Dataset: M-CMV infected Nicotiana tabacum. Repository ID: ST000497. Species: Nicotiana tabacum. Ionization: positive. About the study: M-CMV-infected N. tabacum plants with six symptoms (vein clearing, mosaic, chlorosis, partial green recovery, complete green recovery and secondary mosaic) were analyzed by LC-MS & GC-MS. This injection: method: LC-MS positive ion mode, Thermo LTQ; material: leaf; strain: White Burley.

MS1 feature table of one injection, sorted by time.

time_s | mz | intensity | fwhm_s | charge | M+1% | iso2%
327 | 901.5 | 3.1e4 | 4 | - | - | -
327 | 297.2 | 3.0e4 | 4 | - | - | -
327 | 294.5 | 2.7e4 | 5 | - | - | -
327 | 353.4 | 1.7e4 | 4 | - | - | -
327 | 587.4 | 1.4e4 | 9 | - | - | -
327 | 883.8 | 1.3e4 | 10 | - | - | -
327 | 298.3 | 1.2e4 | 3 | - | - | -
327 | 226.3 | 1.2e4 | 9 | - | - | -
328 | 810.8 | 1.4e4 | 3 | 1 | 35 | -
328 | 339.4 | 1.2e4 | 6 | - | - | -
328 | 948.6 | 1.2e4 | 8 | - | - | -
328 | 332.2 | 3.7e4 | 3 | - | - | -
328 | 923.7 | 3.3e4 | 7 | 1 | 71 | -
328 | 632.8 | 1.9e4 | 3 | - | - | -
328 | 344.3 | 1.8e4 | 2 | - | - | -
328 | 337.4 | 1.7e4 | 4 | - | - | -
329 | 317.4 | 6.1e4 | 4 | - | - | -
329 | 315.5 | 3.4e4 | 3 | - | - | -
329 | 923.0 | 3.3e4 | 2 | - | - | -
329 | 900.9 | 2.0e4 | 3 | - | - | -
329 | 862.9 | 1.8e4 | 13 | - | - | -
329 | 691.3 | 1.5e4 | 1 | - | - | -
329 | 896.8 | 1.4e4 | 4 | - | - | -
329 | 614.5 | 1.4e4 | 6 | - | - | -
329 | 650.2 | 1.4e4 | 3 | - | - | -
329 | 916.0 | 1.3e4 | 2 | - | - | -
329 | 388.3 | 1.2e4 | 2 | - | - | -
329 | 341.3 | 1.2e4 | 4 | - | - | -
329 | 879.8 | 5.8e4 | 4 | - | - | -
329 | 578.4 | 5.8e4 | 2 | 1 | 31 | -
329 | 903.8 | 5.4e4 | 5 | - | - | -
329 | 302.3 | 4.5e4 | 4 | - | - | -
329 | 233.3 | 3.7e4 | 2 | - | - | -
329 | 338.3 | 3.0e4 | 2 | - | - | -
329 | 231.3 | 2.8e4 | 2 | - | - | -
329 | 179.2 | 2.8e4 | 1 | - | - | -
329 | 465.2 | 2.7e4 | 2 | - | - | -
329 | 398.2 | 2.5e4 | 2 | - | - | -
329 | 715.5 | 2.4e4 | 3 | - | - | -
329 | 215.3 | 2.3e4 | 2 | - | - | -
329 | 931.7 | 2.2e4 | 10 | - | - | -
329 | 118.2 | 2.1e4 | 3 | - | - | -
329 | 876.2 | 1.8e4 | 4 | - | - | -
329 | 631.8 | 1.3e4 | 5 | - | - | -
329 | 690.4 | 1.3e4 | 3 | - | - | -
329 | 824.7 | 1.2e4 | 5 | - | - | -
329 | 820.7 | 1.2e4 | 10 | - | - | -
329 | 712.9 | 1.2e4 | 4 | 1 | 69 | -
329 | 776.7 | 1.1e4 | 3 | - | - | -
329 | 630.1 | 4.9e4 | 2 | - | - | -
329 | 319.3 | 2.1e4 | 10 | - | - | -
329 | 314.3 | 1.5e4 | 6 | - | - | -
329 | 941.7 | 1.4e4 | 5 | - | - | -
329 | 430.9 | 1.2e4 | 13 | - | - | -
330 | 922.5 | 2.7e4 | 4 | - | - | -
330 | 615.2 | 2.0e4 | 5 | - | - | -
330 | 929.6 | 1.6e4 | 7 | - | - | -
330 | 407.4 | 1.5e4 | 5 | - | - | -
330 | 192.4 | 1.5e4 | 3 | - | - | -
330 | 285.2 | 1.5e4 | 3 | - | - | -
330 | 607.6 | 1.4e4 | 3 | - | - | -
330 | 419.9 | 1.4e4 | 2 | - | - | -
330 | 826.0 | 1.4e4 | 3 | - | - | -
330 | 864.6 | 1.3e4 | 4 | - | - | -
330 | 899.0 | 1.2e4 | 3 | - | - | -
330 | 822.6 | 1.2e4 | 5 | - | - | -
330 | 808.7 | 1.2e4 | 7 | - | - | -
330 | 657.1 | 1.1e4 | 6 | - | - | -
330 | 724.7 | 1.1e4 | 6 | - | - | -
330 | 848.7 | 3.9e4 | 12 | - | - | -
330 | 520.5 | 3.9e4 | 2 | 1 | 38 | -
330 | 617.8 | 3.7e4 | 3 | - | - | -
330 | 586.4 | 3.4e4 | 5 | - | - | -
330 | 591.7 | 2.2e4 | 3 | - | - | -
330 | 542.6 | 1.8e4 | 3 | - | - | -
330 | 674.7 | 1.4e4 | 2 | - | - | -
330 | 421.6 | 1.2e4 | 6 | - | - | -
330 | 917.1 | 1.2e4 | 8 | - | - | -
331 | 554.9 | 2.9e4 | 3 | - | - | -
331 | 797.5 | 1.7e4 | 5 | - | - | -
331 | 862.0 | 1.6e4 | 5 | - | - | -
331 | 643.4 | 1.5e4 | 2 | - | - | -
331 | 969.4 | 1.3e4 | 4 | - | - | -
331 | 792.7 | 1.3e4 | 6 | 1 | 79 | -
331 | 930.2 | 1.2e4 | 5 | - | - | -
331 | 599.3 | 1.2e4 | 4 | - | - | -
331 | 981.0 | 1.2e4 | 5 | - | - | -
331 | 553.8 | 4.7e4 | 1 | - | - | -
331 | 923.5 | 2.5e4 | 3 | - | - | -
331 | 685.1 | 1.7e4 | 5 | - | - | -
331 | 685.8 | 1.7e4 | 3 | - | - | -
331 | 641.9 | 1.7e4 | 3 | - | - | -
331 | 746.6 | 1.6e4 | 3 | - | - | -
331 | 919.8 | 1.5e4 | 5 | - | - | -
331 | 810.4 | 1.4e4 | 8 | - | - | -
331 | 659.6 | 1.2e4 | 3 | - | - | -
331 | 596.7 | 1.1e4 | 3 | - | - | -
332 | 901.7 | 4.4e4 | 8 | - | - | -
332 | 677.6 | 3.2e4 | 1 | - | - | -
332 | 328.3 | 3.2e4 | 3 | - | - | -
332 | 815.9 | 3.0e4 | 7 | 1 | 52 | -
332 | 933.8 | 3.0e4 | 3 | 1 | 76 | -
332 | 849.7 | 2.6e4 | 14 | - | - | -
332 | 683.9 | 2.0e4 | 4 | - | - | -
332 | 684.7 | 2.0e4 | 5 | - | - | -
332 | 745.9 | 1.8e4 | 4 | - | - | -
332 | 859.5 | 1.6e4 | 4 | - | - | -
332 | 892.0 | 1.5e4 | 10 | - | - | -
332 | 361.5 | 1.5e4 | 3 | - | - | -
332 | 928.2 | 1.4e4 | 5 | - | - | -
332 | 546.5 | 1.3e4 | 2 | - | - | -
332 | 812.7 | 1.2e4 | 6 | - | - | -
332 | 998.3 | 1.2e4 | 4 | - | - | -
332 | 383.6 | 1.2e4 | 8 | - | - | -
332 | 939.1 | 1.1e4 | 3 | - | - | -
332 | 422.7 | 1.1e4 | 3 | - | - | -
332 | 799.6 | 1.1e4 | 4 | - | - | -
332 | 905.8 | 3.6e4 | 3 | - | - | -
332 | 423.4 | 3.4e4 | 3 | - | - | -
332 | 847.9 | 2.3e4 | 3 | - | - | -
332 | 672.3 | 2.2e4 | 1 | 1 | 46 | -
332 | 370.5 | 2.0e4 | 2 | - | - | -
332 | 283.4 | 1.5e4 | 8 | - | - | -
332 | 972.8 | 1.5e4 | 3 | - | - | -
332 | 502.4 | 1.4e4 | 3 | - | - | -
332 | 787.2 | 1.3e4 | 3 | - | - | -
332 | 235.2 | 1.1e4 | 13 | - | - | -
332 | 992.3 | 1.2e4 | 3 | - | - | -
333 | 837.3 | 4.2e4 | 3 | 1 | 77 | -
333 | 585.9 | 2.9e4 | 3 | - | - | -
333 | 716.6 | 2.8e4 | 6 | - | - | -
333 | 904.9 | 2.7e4 | 4 | - | - | -
333 | 286.7 | 2.1e4 | 2 | - | - | -
333 | 751.7 | 1.6e4 | 5 | - | - | -
333 | 919.0 | 1.6e4 | 11 | - | - | -
333 | 404.2 | 1.2e4 | 3 | - | - | -
333 | 158.3 | 1.2e4 | 11 | - | - | -
333 | 754.7 | 1.1e4 | 5 | - | - | -
333 | 288.2 | 2.1e4 | 8 | - | - | -
334 | 902.9 | 2.3e4 | 3 | - | - | -
334 | 831.8 | 1.4e4 | 8 | - | - | -
334 | 964.5 | 1.1e4 | 2 | - | - | -
334 | 469.6 | 1.1e4 | 13 | - | - | -
334 | 834.6 | 1.4e4 | 13 | - | - | -
335 | 836.6 | 1.7e4 | 2 | - | - | -
335 | 393.3 | 1.3e4 | 8 | - | - | -
335 | 754.2 | 1.3e4 | 4 | - | - | -
335 | 425.5 | 1.2e4 | 8 | - | - | -
335 | 389.5 | 1.2e4 | 3 | - | - | -
335 | 325.4 | 6.4e4 | 2 | - | - | -
335 | 320.3 | 6.1e4 | 1 | - | - | -
335 | 422.4 | 1.9e4 | 3 | - | - | -
335 | 610.4 | 1.8e4 | 13 | - | - | -
335 | 228.3 | 1.5e4 | 4 | - | - | -
335 | 738.6 | 1.4e4 | 7 | - | - | -
335 | 626.8 | 1.2e4 | 3 | - | - | -
336 | 299.3 | 2.7e4 | 4 | - | - | -
336 | 388.3 | 1.4e4 | 9 | - | - | -
336 | 796.7 | 1.3e4 | 3 | - | - | -
336 | 930.8 | 1.1e4 | 6 | - | - | -
336 | 289.3 | 6.7e4 | 2 | - | - | -
336 | 494.0 | 3.9e4 | 2 | 1 | 39 | -
336 | 290.3 | 2.5e4 | 4 | - | - | -
336 | 495.9 | 1.7e4 | 7 | - | - | -
336 | 955.9 | 1.4e4 | 2 | - | - | -
336 | 242.3 | 1.2e4 | 7 | - | - | -
336 | 594.6 | 1.2e4 | 9 | - | - | -
336 | 977.7 | 1.2e4 | 4 | - | - | -
336 | 641.8 | 1.2e4 | 2 | - | - | -
336 | 337.4 | 4.5e4 | 3 | - | - | -
336 | 315.3 | 3.5e4 | 2 | - | - | -
336 | 761.1 | 3.0e4 | 3 | - | - | -
336 | 931.8 | 2.6e4 | 26 | 1 | 85 | -
336 | 717.5 | 2.4e4 | 8 | - | - | -
336 | 706.8 | 2.2e4 | 5 | 1 | 48 | -
336 | 606.6 | 1.9e4 | 2 | - | - | -
336 | 834.8 | 1.8e4 | 3 | - | - | -
336 | 917.6 | 1.7e4 | 11 | - | - | -
336 | 286.4 | 1.6e4 | 6 | - | - | -
336 | 943.9 | 1.5e4 | 3 | - | - | -
336 | 948.5 | 1.4e4 | 3 | - | - | -
336 | 600.6 | 1.3e4 | 2 | - | - | -
336 | 720.8 | 1.3e4 | 3 | - | - | -
336 | 927.2 | 1.2e4 | 5 | - | - | -
337 | 808.7 | 5.6e4 | 4 | 1 | 57 | 28
337 | 905.9 | 4.7e4 | 5 | - | - | -
337 | 845.5 | 4.4e4 | 3 | 1 | 48 | -
337 | 122.8 | 4.3e4 | 4 | - | - | -
337 | 627.8 | 3.8e4 | 3 | - | - | -
337 | 786.7 | 3.8e4 | 5 | 1 | 62 | -
337 | 628.9 | 3.5e4 | 2 | - | - | -
337 | 327.3 | 3.4e4 | 2 | - | - | -
337 | 259.4 | 2.9e4 | 2 | - | - | -
337 | 853.9 | 2.7e4 | 6 | 1 | 68 | -
337 | 862.7 | 2.6e4 | 3 | 1 | 74 | -
337 | 313.4 | 2.4e4 | 2 | - | - | -
337 | 859.7 | 1.9e4 | 5 | - | - | -
337 | 799.6 | 1.8e4 | 3 | - | - | -
337 | 792.7 | 1.7e4 | 3 | - | - | -
337 | 729.5 | 1.5e4 | 4 | - | - | -
337 | 967.6 | 1.5e4 | 3 | - | - | -
337 | 482.5 | 1.5e4 | 5 | - | - | -
337 | 952.9 | 1.5e4 | 3 | - | - | -
337 | 643.7 | 1.5e4 | 6 | - | - | -
337 | 556.6 | 1.2e4 | 4 | - | - | -
337 | 127.4 | 1.2e4 | 4 | - | - | -
337 | 937.7 | 1.2e4 | 7 | - | - | -
337 | 668.1 | 1.2e4 | 7 | - | - | -
337 | 746.9 | 1.1e4 | 2 | - | - | -
337 | 941.6 | 1.1e4 | 3 | - | - | -
337 | 936.7 | 1.1e4 | 7 | - | - | -
337 | 964.6 | 1.1e4 | 11 | 1 | 77 | -
337 | 518.5 | 6.6e4 | 2 | 1 | 29 | -
337 | 808.8 | 5.4e4 | 3 | 1 | 59 | 29
337 | 904.4 | 4.5e4 | 11 | 1 | 92 | -
337 | 893.8 | 4.4e4 | 2 | 1 | 80 | -
337 | 424.5 | 2.9e4 | 3 | - | - | -
337 | 468.6 | 2.4e4 | 2 | - | - | -
337 | 789.9 | 2.1e4 | 3 | 1 | 63 | -
337 | 335.3 | 2.1e4 | 4 | - | - | -
337 | 429.6 | 2.0e4 | 2 | - | - | -
337 | 373.4 | 1.9e4 | 3 | - | - | -
337 | 794.8 | 1.6e4 | 8 | - | - | -
337 | 957.1 | 1.3e4 | 2 | - | - | -
337 | 944.5 | 1.1e4 | 4 | - | - | -
337 | 368.7 | 1.1e4 | 8 | - | - | -
338 | 336.3 | 4.9e4 | 2 | - | - | -
338 | 844.5 | 4.4e4 | 4 | - | - | -
338 | 380.4 | 3.8e4 | 2 | - | - | -
338 | 385.5 | 2.9e4 | 1 | - | - | -
338 | 341.5 | 2.8e4 | 2 | 1 | 22 | -
338 | 122.1 | 2.5e4 | 11 | - | - | -
338 | 291.3 | 2.2e4 | 2 | - | - | -
338 | 297.4 | 2.1e4 | 4 | - | - | -
338 | 293.2 | 2.0e4 | 3 | - | - | -
338 | 949.6 | 1.3e4 | 8 | 1 | 84 | -
338 | 292.3 | 5.0e4 | 2 | - | - | -
338 | 347.3 | 2.1e4 | 3 | - | - | -
339 | 159.0 | 5.2e4 | 34 | - | - | -
339 | 953.9 | 4.9e4 | 4 | - | - | -
339 | 394.5 | 2.0e4 | 3 | - | - | -
339 | 784.1 | 1.7e4 | 2 | - | - | -
339 | 317.4 | 1.7e4 | 2 | - | - | -
339 | 929.9 | 1.3e4 | 4 | - | - | -
339 | 921.5 | 1.3e4 | 3 | - | - | -
339 | 835.7 | 1.2e4 | 5 | - | - | -
339 | 583.3 | 1.1e4 | 3 | - | - | -
339 | 270.4 | 6.0e4 | 2 | - | - | -
339 | 346.3 | 4.7e4 | 5 | - | - | -
339 | 330.2 | 4.1e4 | 3 | - | - | -
339 | 350.3 | 4.0e4 | 2 | - | - | -
339 | 351.5 | 3.3e4 | 5 | - | - | -
339 | 427.4 | 3.2e4 | 3 | - | - | -
339 | 352.3 | 3.1e4 | 2 | - | - | -
339 | 371.5 | 1.6e4 | 3 | - | - | -
339 | 428.3 | 1.5e4 | 5 | - | - | -
340 | 449.6 | 4.5e4 | 3 | 1 | 30 | -
340 | 372.4 | 2.7e4 | 4 | - | - | -
340 | 377.5 | 1.9e4 | 4 | 1 | 40 | -
340 | 611.5 | 1.8e4 | 7 | - | - | -
340 | 355.5 | 1.7e4 | 5 | - | - | -
340 | 743.6 | 1.4e4 | 8 | 1 | 73 | -
340 | 784.7 | 4.0e4 | 5 | - | - | -
340 | 772.2 | 2.8e4 | 3 | - | - | -
340 | 345.6 | 1.9e4 | 4 | - | - | -
340 | 339.4 | 1.1e4 | 3 | - | - | -
341 | 907.1 | 3.1e4 | 2 | - | - | -
341 | 806.8 | 2.5e4 | 6 | - | - | -
341 | 845.8 | 1.1e4 | 4 | - | - | -
341 | 797.8 | 3.6e4 | 4 | 1 | 72 | -
341 | 983.0 | 1.7e4 | 7 | - | - | -
341 | 792.2 | 1.6e4 | 10 | - | - | -
341 | 857.9 | 1.2e4 | 7 | - | - | -
342 | 271.3 | 5.7e4 | 4 | - | - | -
342 | 816.8 | 1.8e4 | 4 | - | - | -
342 | 317.3 | 1.7e4 | 4 | - | - | -
342 | 950.8 | 1.2e4 | 4 | 1 | 71 | -
342 | 985.4 | 1.1e4 | 9 | - | - | -
342 | 300.4 | 4.1e4 | 3 | - | - | -
342 | 322.4 | 2.6e4 | 2 | - | - | -
342 | 785.8 | 2.4e4 | 7 | - | - | -
342 | 959.5 | 2.4e4 | 2 | - | - | -
342 | 895.8 | 1.7e4 | 4 | - | - | -
342 | 381.5 | 1.7e4 | 3 | 1 | 36 | -
342 | 853.6 | 1.6e4 | 4 | - | - | -
342 | 927.8 | 1.5e4 | 4 | - | - | -
343 | 875.9 | 3.2e4 | 7 | - | - | -
343 | 854.6 | 1.6e4 | 4 | - | - | -
343 | 767.5 | 1.6e4 | 7 | - | - | -
343 | 863.2 | 1.4e4 | 3 | - | - | -
343 | 793.5 | 1.4e4 | 9 | - | - | -
343 | 820.8 | 1.3e4 | 6 | - | - | -
343 | 880.7 | 6.6e4 | 6 | - | - | -
343 | 617.8 | 5.2e4 | 6 | 1 | 43 | -
343 | 836.5 | 3.1e4 | 3 | - | - | -
343 | 838.9 | 2.8e4 | 4 | 1 | 76 | -
343 | 766.1 | 2.7e4 | 7 | - | - | -
343 | 815.9 | 2.6e4 | 4 | - | - | -
343 | 619.9 | 2.6e4 | 7 | - | - | -
343 | 817.7 | 2.4e4 | 4 | 1 | 51 | -
343 | 899.7 | 1.6e4 | 5 | - | - | -
343 | 829.8 | 1.6e4 | 3 | 1 | 83 | -
343 | 768.5 | 1.4e4 | 2 | - | - | -
343 | 745.8 | 1.4e4 | 5 | - | - | -
343 | 634.7 | 1.3e4 | 2 | - | - | -
343 | 565.7 | 1.2e4 | 4 | - | - | -
343 | 977.7 | 1.2e4 | 8 | 1 | 63 | -
343 | 826.4 | 1.1e4 | 3 | - | - | -
343 | 794.1 | 1.1e4 | 4 | - | - | -
343 | 832.2 | 5.2e4 | 5 | - | - | -
343 | 723.7 | 2.0e4 | 3 | - | - | -
343 | 896.7 | 1.6e4 | 5 | - | - | -
343 | 179.4 | 1.4e4 | 13 | - | - | -
343 | 984.1 | 1.2e4 | 7 | - | - | -
343 | 746.7 | 1.1e4 | 2 | - | - | -
344 | 834.2 | 5.2e4 | 5 | 1 | 53 | -
344 | 833.2 | 4.6e4 | 5 | - | - | -
344 | 687.2 | 3.4e4 | 4 | 1 | 50 | -
344 | 567.8 | 3.3e4 | 1 | - | - | -
344 | 448.2 | 2.8e4 | 3 | 1 | 37 | -
344 | 568.9 | 2.5e4 | 1 | 1 | 50 | -
344 | 816.4 | 2.3e4 | 4 | - | - | -
344 | 871.1 | 1.7e4 | 11 | - | - | -
344 | 668.5 | 1.5e4 | 11 | - | - | -
344 | 812.2 | 1.4e4 | 2 | - | - | -
344 | 921.9 | 1.2e4 | 4 | - | - | -
344 | 358.5 | 1.1e4 | 4 | - | - | -
344 | 160.3 | 2.0e4 | 6 | - | - | -
344 | 929.8 | 1.9e4 | 4 | - | - | -
344 | 819.9 | 1.3e4 | 10 | - | - | -
344 | 855.9 | 1.3e4 | 12 | - | - | -
344 | 840.9 | 1.2e4 | 6 | - | - | -
344 | 993.7 | 1.2e4 | 3 | - | - | -
345 | 890.6 | 1.6e4 | 4 | - | - | -
345 | 447.5 | 1.4e4 | 3 | - | - | -
345 | 329.4 | 1.3e4 | 6 | - | - | -
345 | 915.1 | 1.3e4 | 6 | - | - | -
345 | 691.3 | 1.2e4 | 7 | - | - | -
345 | 600.5 | 1.2e4 | 6 | - | - | -
345 | 771.7 | 3.5e4 | 5 | - | - | -
345 | 783.8 | 2.4e4 | 3 | - | - | -
345 | 897.7 | 1.4e4 | 7 | - | - | -
346 | 282.4 | 6.6e4 | 2 | 1 | 25 | -
346 | 949.7 | 2.1e4 | 5 | 1 | 88 | -
346 | 900.7 | 2.1e4 | 14 | - | - | -
346 | 299.2 | 1.5e4 | 4 | - | - | -
346 | 997.5 | 1.4e4 | 16 | - | - | -
346 | 838.1 | 1.2e4 | 11 | - | - | -
346 | 614.5 | 6.3e4 | 7 | 1 | 50 | -
346 | 949.0 | 6.3e4 | 2 | - | - | -
346 | 880.0 | 6.2e4 | 8 | - | - | -
346 | 852.7 | 2.8e4 | 7 | - | - | -
346 | 893.2 | 2.7e4 | 4 | - | - | -
346 | 945.1 | 1.9e4 | 3 | - | - | -
346 | 766.4 | 1.8e4 | 4 | - | - | -
346 | 900.1 | 1.7e4 | 10 | - | - | -
346 | 825.8 | 1.6e4 | 3 | - | - | -
346 | 820.4 | 1.5e4 | 6 | - | - | -
346 | 633.9 | 1.5e4 | 3 | - | - | -
346 | 898.6 | 1.4e4 | 4 | - | - | -
346 | 716.6 | 1.3e4 | 5 | - | - | -
346 | 861.7 | 1.3e4 | 20 | - | - | -
346 | 761.1 | 1.2e4 | 2 | - | - | -
346 | 665.6 | 1.1e4 | 8 | - | - | -
347 | 681.6 | 6.4e4 | 1 | - | - | -
347 | 331.3 | 6.3e4 | 2 | - | - | -
347 | 421.1 | 6.0e4 | 2 | - | - | -
347 | 946.2 | 5.5e4 | 2 | - | - | -
347 | 996.2 | 2.2e4 | 3 | 1 | 54 | -
347 | 854.9 | 1.8e4 | 6 | - | - | -
347 | 925.8 | 1.5e4 | 11 | - | - | -
347 | 998.1 | 1.5e4 | 4 | 1 | 98 | -
347 | 742.8 | 1.3e4 | 3 | - | - | -
347 | 914.7 | 1.2e4 | 4 | - | - | -
347 | 793.0 | 1.2e4 | 2 | - | - | -
347 | 971.8 | 1.1e4 | 3 | - | - | -
347 | 975.6 | 2.6e4 | 10 | - | - | -
347 | 845.4 | 2.1e4 | 8 | - | - | -
347 | 765.7 | 1.9e4 | 3 | - | - | -
347 | 972.7 | 1.8e4 | 3 | - | - | -
347 | 374.3 | 1.5e4 | 8 | - | - | -
347 | 836.8 | 1.4e4 | 4 | - | - | -
347 | 476.5 | 1.1e4 | 2 | - | - | -
347 | 400.3 | 2.2e4 | 4 | - | - | -
347 | 999.6 | 1.9e4 | 7 | - | - | -
347 | 926.7 | 1.5e4 | 8 | - | - | -
347 | 913.8 | 1.1e4 | 4 | - | - | -
348 | 905.7 | 4.4e4 | 16 | - | - | -
348 | 979.9 | 3.1e4 | 6 | 1 | 89 | -
348 | 774.6 | 2.3e4 | 9 | - | - | -
348 | 919.7 | 2.0e4 | 4 | - | - | -
348 | 845.6 | 1.9e4 | 5 | - | - | -
348 | 973.7 | 1.9e4 | 8 | 1 | 94 | -
348 | 840.0 | 1.3e4 | 5 | - | - | -
348 | 779.9 | 6.2e4 | 8 | 1 | 60 | -
348 | 807.9 | 2.3e4 | 5 | - | - | -
349 | 881.0 | 3.9e4 | 14 | - | - | -
349 | 976.7 | 1.7e4 | 20 | - | - | -
349 | 748.8 | 1.4e4 | 4 | 1 | 53 | -
349 | 844.3 | 2.6e4 | 8 | - | - | -
